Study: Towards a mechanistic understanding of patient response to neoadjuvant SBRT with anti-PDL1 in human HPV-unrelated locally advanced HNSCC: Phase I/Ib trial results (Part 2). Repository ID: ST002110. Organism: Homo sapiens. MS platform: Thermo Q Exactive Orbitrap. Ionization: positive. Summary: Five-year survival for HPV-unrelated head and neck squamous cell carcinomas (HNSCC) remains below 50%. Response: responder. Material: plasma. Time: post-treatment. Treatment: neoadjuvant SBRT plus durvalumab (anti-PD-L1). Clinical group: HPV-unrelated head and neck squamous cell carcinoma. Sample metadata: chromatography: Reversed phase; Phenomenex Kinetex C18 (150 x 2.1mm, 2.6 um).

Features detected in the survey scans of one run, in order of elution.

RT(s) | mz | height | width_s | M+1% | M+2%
3 | 247.943 | 2.4e4 | 2 | - | -
3 | 124.039 | 3.6e4 | 4 | - | -
3 | 135.927 | 3.4e4 | 3 | - | -
3 | 153.948 | 3.2e4 | 2 | - | -
3 | 304.921 | 3.0e4 | 2 | - | -
3 | 153.033 | 3.0e4 | 2 | - | -
3 | 142.962 | 2.9e4 | 2 | - | -
3 | 142.997 | 2.8e4 | 2 | - | -
3 | 114.066 | 2.5e4 | 3 | - | -
4 | 107.019 | 3.2e4 | 3 | - | -
4 | 237.020 | 3.7e4 | 2 | - | -
4 | 166.004 | 2.5e4 | 2 | - | -
5 | 302.019 | 3.5e4 | 15 | - | -
5 | 228.232 | 3.4e4 | 23 | - | -
5 | 193.999 | 2.9e4 | 2 | - | -
5 | 315.929 | 2.8e4 | 2 | - | -
5 | 351.012 | 2.7e4 | 2 | - | -
5 | 112.075 | 2.4e4 | 3 | - | -
5 | 171.138 | 3.4e4 | 3 | - | -
5 | 98.955 | 2.7e4 | 5 | - | -
6 | 170.949 | 4.3e4 | 31 | - | -
6 | 119.014 | 3.0e4 | 4 | - | -
7 | 87.080 | 2.6e4 | 4 | - | -
7 | 192.967 | 3.7e4 | 5 | - | -
7 | 99.014 | 7.3e4 | 2 | - | -
7 | 132.035 | 4.8e4 | 2 | - | -
8 | 116.966 | 5.5e4 | 8 | - | -
8 | 326.937 | 3.8e4 | 29 | - | -
8 | 172.152 | 3.4e4 | 3 | - | -
8 | 153.033 | 3.2e4 | 7 | - | -
8 | 315.929 | 3.2e4 | 6 | - | -
8 | 208.039 | 3.0e4 | 3 | - | -
8 | 227.015 | 2.9e4 | 3 | - | -
8 | 237.020 | 4.5e4 | 9 | - | -
8 | 322.887 | 4.1e4 | 7 | - | -
8 | 99.969 | 3.5e4 | 11 | - | -
8 | 202.012 | 3.5e4 | 6 | - | -
8 | 151.937 | 2.9e4 | 3 | - | -
8 | 184.018 | 2.8e4 | 2 | - | -
8 | 85.078 | 2.8e4 | 3 | - | -
8 | 209.153 | 2.5e4 | 3 | - | -
8 | 139.112 | 3.1e4 | 4 | - | -
8 | 146.081 | 3.1e4 | 6 | - | -
9 | 99.014 | 6.7e4 | 1 | - | -
9 | 305.017 | 3.4e4 | 5 | - | -
9 | 112.075 | 3.0e4 | 3 | - | -
9 | 172.985 | 4.1e4 | 9 | - | -
9 | 320.887 | 4.1e4 | 9 | - | -
9 | 296.863 | 4.0e4 | 31 | - | -
9 | 133.097 | 3.7e4 | 4 | - | -
9 | 97.040 | 3.7e4 | 22 | - | -
9 | 166.004 | 3.6e4 | 9 | - | -
9 | 136.062 | 3.3e4 | 3 | - | -
9 | 118.028 | 3.3e4 | 4 | - | -
9 | 160.097 | 3.3e4 | 5 | - | -
9 | 125.060 | 3.3e4 | 7 | - | -
9 | 489.958 | 3.2e4 | 5 | - | -
9 | 166.999 | 3.2e4 | 7 | - | -
9 | 137.096 | 3.2e4 | 5 | - | -
9 | 135.927 | 3.1e4 | 2 | - | -
9 | 137.079 | 3.0e4 | 4 | - | -
10 | 112.520 | 1.7e5 | 7 | - | -
10 | 304.921 | 3.6e4 | 6 | - | -
10 | 184.026 | 3.5e4 | 29 | - | -
10 | 176.958 | 3.4e4 | 4 | - | -
10 | 316.927 | 3.4e4 | 7 | - | -
10 | 193.999 | 3.3e4 | 9 | - | -
10 | 155.070 | 3.1e4 | 17 | - | -
10 | 129.066 | 3.1e4 | 6 | - | -
10 | 123.080 | 2.9e4 | 9 | - | -
10 | 174.112 | 2.8e4 | 3 | - | -
10 | 167.963 | 4.0e4 | 27 | - | -
10 | 153.948 | 3.8e4 | 6 | - | -
10 | 157.122 | 3.1e4 | 17 | - | -
10 | 126.091 | 3.0e4 | 12 | - | -
10 | 99.014 | 8.3e4 | 1 | - | -
10 | 124.978 | 3.8e4 | 25 | - | -
10 | 159.006 | 3.4e4 | 6 | - | -
10 | 354.041 | 3.4e4 | 10 | - | -
10 | 77.999 | 3.3e4 | 2 | - | -
11 | 127.087 | 3.4e4 | 11 | - | -
11 | 351.012 | 2.7e4 | 6 | - | -
11 | 132.035 | 8.6e4 | 5 | - | -
11 | 142.961 | 3.0e4 | 7 | - | -
12 | 85.028 | 2.9e4 | 2 | - | -
13 | 137.079 | 2.5e4 | 3 | - | -
13 | 87.004 | 3.9e4 | 5 | - | -
13 | 305.017 | 3.5e4 | 18 | - | -
13 | 107.019 | 3.2e4 | 10 | - | -
13 | 288.866 | 2.8e4 | 4 | - | -
14 | 304.891 | 3.0e4 | 3 | - | -
14 | 181.122 | 2.8e4 | 8 | - | -
14 | 99.014 | 9.6e4 | 3 | - | -
14 | 141.979 | 8.5e4 | 21 | - | -
14 | 133.530 | 4.9e4 | 7 | - | -
14 | 304.921 | 4.4e4 | 11 | - | -
14 | 169.086 | 4.2e4 | 32 | - | -
14 | 221.994 | 3.7e4 | 7 | - | -
14 | 185.154 | 3.5e4 | 8 | - | -
14 | 135.927 | 3.0e4 | 4 | - | -
14 | 151.937 | 2.9e4 | 6 | - | -
14 | 151.075 | 2.8e4 | 3 | - | -
14 | 139.112 | 2.8e4 | 2 | - | -
16 | 142.962 | 3.0e4 | 4 | - | -
16 | 112.520 | 1.6e5 | 8 | - | -
16 | 110.522 | 1.1e5 | 18 | - | -
16 | 213.185 | 3.4e4 | 7 | - | -
16 | 159.006 | 2.7e4 | 2 | - | -
16 | 187.981 | 4.4e4 | 28 | - | -
16 | 173.117 | 3.1e4 | 6 | - | -
17 | 204.967 | 4.4e4 | 5 | - | -
17 | 202.996 | 4.3e4 | 19 | - | -
17 | 308.898 | 3.9e4 | 4 | - | -
17 | 276.896 | 3.7e4 | 17 | - | -
17 | 174.112 | 3.7e4 | 13 | - | -
17 | 172.152 | 3.6e4 | 21 | - | -
17 | 315.929 | 3.4e4 | 11 | - | -
17 | 208.039 | 3.2e4 | 3 | - | -
17 | 127.112 | 2.8e4 | 4 | - | -
17 | 322.887 | 2.7e4 | 2 | - | -
17 | 138.480 | 4.6e4 | 14 | - | -
17 | 235.169 | 3.6e4 | 27 | - | -
17 | 88.004 | 3.4e4 | 4 | - | -
17 | 316.927 | 3.4e4 | 20 | - | -
17 | 166.999 | 3.3e4 | 6 | - | -
17 | 96.961 | 2.9e4 | 6 | - | -
17 | 180.978 | 2.5e4 | 2 | - | -
18 | 132.531 | 3.3e5 | 2 | - | -
18 | 132.035 | 9.3e4 | 3 | - | -
18 | 122.096 | 2.6e4 | 8 | - | -
19 | 179.093 | 3.6e4 | 7 | - | -
19 | 155.933 | 2.9e4 | 4 | - | -
19 | 205.045 | 3.5e4 | 11 | - | -
19 | 99.014 | 7.2e4 | 2 | - | -
19 | 170.961 | 3.8e4 | 7 | - | -
19 | 135.927 | 2.7e4 | 4 | - | -
19 | 110.009 | 2.5e4 | 3 | - | -
19 | 135.080 | 2.4e4 | 2 | - | -
20 | 101.012 | 7.0e4 | 16 | - | -
20 | 133.927 | 2.7e4 | 5 | - | -
20 | 243.070 | 2.7e4 | 3 | - | -
20 | 72.937 | 2.6e4 | 5 | - | -
20 | 157.097 | 2.5e4 | 3 | - | -
20 | 112.520 | 1.5e5 | 4 | - | -
21 | 151.937 | 3.2e4 | 7 | - | -
21 | 96.961 | 3.0e4 | 2 | - | -
21 | 139.112 | 2.9e4 | 5 | - | -
21 | 146.081 | 2.8e4 | 3 | - | -
21 | 184.018 | 2.5e4 | 7 | - | -
21 | 99.014 | 7.7e4 | 1 | - | -
21 | 88.004 | 3.4e4 | 4 | - | -
21 | 237.020 | 3.2e4 | 6 | - | -
21 | 73.065 | 3.2e4 | 12 | - | -
22 | 195.138 | 3.9e4 | 17 | - | -
22 | 173.117 | 3.3e4 | 5 | - | -
22 | 198.978 | 3.1e4 | 12 | - | -
22 | 308.899 | 2.3e4 | 2 | - | -
23 | 166.999 | 2.6e4 | 3 | - | -
23 | 99.014 | 7.2e4 | 2 | - | -
24 | 112.520 | 1.3e5 | 2 | - | -
24 | 137.079 | 3.2e4 | 3 | - | -
24 | 243.070 | 2.5e4 | 2 | - | -
24 | 183.138 | 2.4e4 | 2 | - | -
24 | 102.508 | 4.6e4 | 5 | - | -
24 | 96.515 | 4.1e4 | 18 | - | -
24 | 69.994 | 3.8e4 | 11 | - | -
24 | 172.170 | 2.5e4 | 3 | - | -
24 | 126.091 | 2.5e4 | 2 | - | -
24 | 153.127 | 3.3e4 | 13 | - | -
25 | 153.949 | 3.3e4 | 11 | - | -
25 | 151.075 | 2.5e4 | 3 | - | -
25 | 116.966 | 6.8e4 | 21 | - | -
25 | 308.898 | 3.8e4 | 3 | - | -
25 | 144.988 | 3.5e4 | 4 | - | -
25 | 165.963 | 3.4e4 | 3 | - | -
25 | 125.060 | 3.3e4 | 2 | - | -
25 | 155.933 | 3.3e4 | 2 | - | -
25 | 87.080 | 3.1e4 | 7 | - | -
25 | 213.185 | 2.7e4 | 5 | - | -
25 | 221.994 | 2.6e4 | 7 | - | -
25 | 157.086 | 5.2e4 | 11 | - | -
25 | 241.216 | 4.2e4 | 9 | - | -
25 | 96.044 | 4.0e4 | 20 | - | -
25 | 363.036 | 3.6e4 | 3 | - | -
25 | 98.096 | 3.5e4 | 10 | - | -
25 | 133.097 | 3.3e4 | 5 | - | -
25 | 189.980 | 3.0e4 | 5 | - | -
25 | 142.961 | 2.6e4 | 8 | - | -
26 | 112.520 | 1.6e5 | 4 | - | -
26 | 118.527 | 4.0e4 | 16 | - | -
26 | 162.981 | 3.5e4 | 5 | - | -
26 | 176.128 | 3.4e4 | 13 | - | -
26 | 171.138 | 3.3e4 | 7 | - | -
26 | 147.952 | 2.9e4 | 5 | - | -
26 | 299.893 | 2.6e4 | 6 | - | -
26 | 156.998 | 2.5e4 | 2 | - | -
26 | 146.961 | 3.3e4 | 4 | - | -
26 | 320.887 | 3.1e4 | 4 | - | -
26 | 129.066 | 2.8e4 | 7 | - | -
26 | 202.012 | 2.6e4 | 3 | - | -
